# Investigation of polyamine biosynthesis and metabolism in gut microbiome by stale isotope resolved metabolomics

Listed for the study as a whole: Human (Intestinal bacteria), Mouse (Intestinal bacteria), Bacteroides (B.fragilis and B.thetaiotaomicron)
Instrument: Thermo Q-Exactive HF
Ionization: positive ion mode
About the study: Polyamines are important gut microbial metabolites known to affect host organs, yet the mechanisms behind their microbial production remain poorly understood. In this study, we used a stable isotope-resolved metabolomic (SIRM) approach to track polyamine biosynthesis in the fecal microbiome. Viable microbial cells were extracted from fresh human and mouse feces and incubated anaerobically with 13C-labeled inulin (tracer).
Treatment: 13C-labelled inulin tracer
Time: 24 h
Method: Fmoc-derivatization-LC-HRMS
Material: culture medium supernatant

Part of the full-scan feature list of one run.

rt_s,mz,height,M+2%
97,87.081,8.8e5,-
97,136.021,1.9e6,-
97,152.070,7.3e5,-
97,130.123,5.3e5,-
98,171.113,1.5e6,-
98,149.045,6.8e5,-
98,113.096,5.7e5,-
98,97.065,5.5e5,-
98,233.095,5.1e5,-
99,187.144,2.4e6,-
99,145.133,5.7e5,-
99,346.222,5.5e5,-
99,130.966,6.9e5,-
99,285.069,5.7e5,-
99,147.140,5.7e5,-
100,241.079,1.6e6,-
100,188.147,7.1e5,-
101,81.070,2.4e6,-
101,213.123,6.9e5,-
101,285.134,7.6e5,-
102,135.117,1.4e6,-
102,298.081,8.2e5,-
103,100.084,5.8e5,-
103,81.070,2.3e6,-
103,136.021,1.9e6,-
103,130.008,9.6e5,-
103,235.185,8.4e5,-
103,171.095,6.1e5,-
103,145.122,5.5e5,-
104,101.096,1.6e6,-
104,135.117,1.5e6,-
104,139.086,2.1e6,-
105,173.128,6.9e5,-
105,108.053,1.1e6,-
105,223.105,8.3e5,-
106,79.055,2.0e6,-
106,101.096,1.5e6,-
106,211.107,1.0e6,-
106,250.116,7.9e5,-
106,228.134,1.4e6,-
106,80.050,1.3e6,-
106,149.045,7.0e5,-
107,102.128,9.9e5,-
107,143.039,5.7e5,-
108,227.102,5.2e5,-
109,81.070,2.3e6,-
109,102.128,9.9e5,-
109,83.086,6.6e5,-
109,149.977,6.2e5,-
109,136.021,1.9e6,-
109,188.074,1.2e6,-
110,118.086,5.4e5,-
110,183.113,7.2e5,-
111,130.123,5.3e5,-
111,284.206,1.0e6,14
111,261.130,4.9e5,-
111,239.148,2.4e6,-
111,135.117,1.4e6,-
111,149.045,6.1e5,-
112,139.112,1.5e6,-
112,128.951,1.4e6,-
112,130.966,8.1e5,-
113,130.123,5.1e5,-
113,237.121,8.6e5,-
114,197.128,1.0e6,-
114,169.133,8.0e5,-
114,149.045,6.8e5,-
114,130.008,1.1e6,-
115,81.070,2.3e6,-
115,135.117,1.5e6,-
115,121.101,1.0e6,-
115,149.045,5.8e5,-
116,155.081,2.4e6,-
116,203.085,1.7e6,-
116,129.127,9.1e5,-
116,142.086,5.5e5,-
117,102.128,1.1e6,-
117,130.966,6.5e5,-
117,135.117,1.4e6,-
117,80.050,1.1e6,-
118,136.021,1.9e6,-
118,143.143,8.1e5,-
118,109.101,5.6e5,-
118,128.951,1.1e6,-
118,211.107,9.3e5,-
118,130.123,4.9e5,-
119,227.175,2.8e6,-
119,228.134,1.5e6,-
119,80.050,1.2e6,-
119,130.966,6.3e5,-
120,102.128,1.0e6,-
120,113.096,5.4e5,-
121,143.143,8.3e5,-
121,81.070,2.2e6,-
121,206.048,1.2e6,-
122,80.050,1.2e6,-
122,102.128,1.0e6,-
122,149.045,6.1e5,-
122,91.039,1.9e6,-
122,115.039,2.3e6,-
122,128.951,1.1e6,-
123,304.176,1.3e6,-
123,102.128,9.7e5,-
124,135.117,1.4e6,-
124,121.101,9.1e5,-
124,101.096,1.6e6,-
124,130.008,9.8e5,-
124,150.027,9.0e5,-
125,136.021,1.9e6,-
125,130.123,5.0e5,-
125,81.070,2.5e6,-
125,149.045,6.4e5,-
126,120.024,1.0e6,-
126,85.065,1.0e6,-
126,102.128,8.2e5,-
126,224.062,7.8e5,-
126,130.966,5.7e5,-
127,135.117,1.4e6,-
127,128.951,1.1e6,-
128,87.081,8.2e5,-
128,83.086,7.7e5,-
128,97.102,7.3e5,-
128,106.992,6.1e5,-
128,81.070,2.2e6,-
128,143.143,7.9e5,-
128,80.050,1.1e6,-
129,135.117,1.6e6,-
129,149.977,6.4e5,-
131,121.101,9.8e5,-
131,181.097,5.4e5,-
131,101.096,1.5e6,-
132,130.008,9.8e5,-
132,128.951,1.3e6,-
132,102.128,1.0e6,-
132,130.966,7.3e5,-
133,80.050,1.1e6,-
134,101.096,1.6e6,-
134,102.092,9.5e5,-
134,120.024,9.4e5,-
134,143.107,5.2e5,-
135,156.085,5.4e5,-
136,102.092,1.2e6,-
136,149.977,5.9e5,-
136,87.081,8.0e5,-
137,136.021,1.8e6,-
137,102.092,1.1e6,-
137,102.128,9.9e5,-
137,120.024,9.7e5,-
137,149.045,6.3e5,-
137,101.096,1.5e6,-
137,80.050,1.1e6,-
137,128.951,1.0e6,-
138,79.055,1.9e6,-
138,135.117,1.4e6,-
138,121.101,8.7e5,-
138,81.070,2.3e6,-
139,136.021,1.7e6,-
139,81.070,2.2e6,-
140,102.128,9.9e5,-
140,149.045,6.1e5,-
140,128.951,1.1e6,-
141,136.021,1.8e6,-
141,259.107,1.0e6,-
141,102.092,1.1e6,-
142,80.050,1.0e6,-
142,102.128,9.4e5,-
142,91.039,1.9e6,-
142,149.045,6.1e5,-
143,197.092,5.0e5,-
143,136.021,1.7e6,-
143,80.050,1.0e6,-
143,141.102,7.2e5,-
144,169.097,1.5e6,-
144,153.102,6.0e5,-
145,149.045,6.6e5,-
145,80.050,1.1e6,-
145,128.951,1.0e6,-
145,276.134,7.6e5,-
145,95.086,6.1e5,-
145,271.263,6.1e5,-
146,114.092,3.0e6,-
146,81.070,2.2e6,-
146,115.039,7.0e5,-
146,102.092,1.5e6,-
146,130.966,6.0e5,-
147,136.021,1.8e6,-
147,137.060,6.0e5,-
147,298.116,5.4e5,-
148,91.039,1.9e6,-
148,87.081,8.7e5,-
148,83.086,8.4e5,-
148,149.045,6.6e5,-
149,203.166,6.3e5,-
149,306.181,5.3e5,-
149,143.143,8.7e5,-
149,129.127,8.6e5,-
149,205.173,5.1e5,-
150,135.117,1.5e6,-
150,130.008,8.7e5,-
150,293.692,5.4e5,-
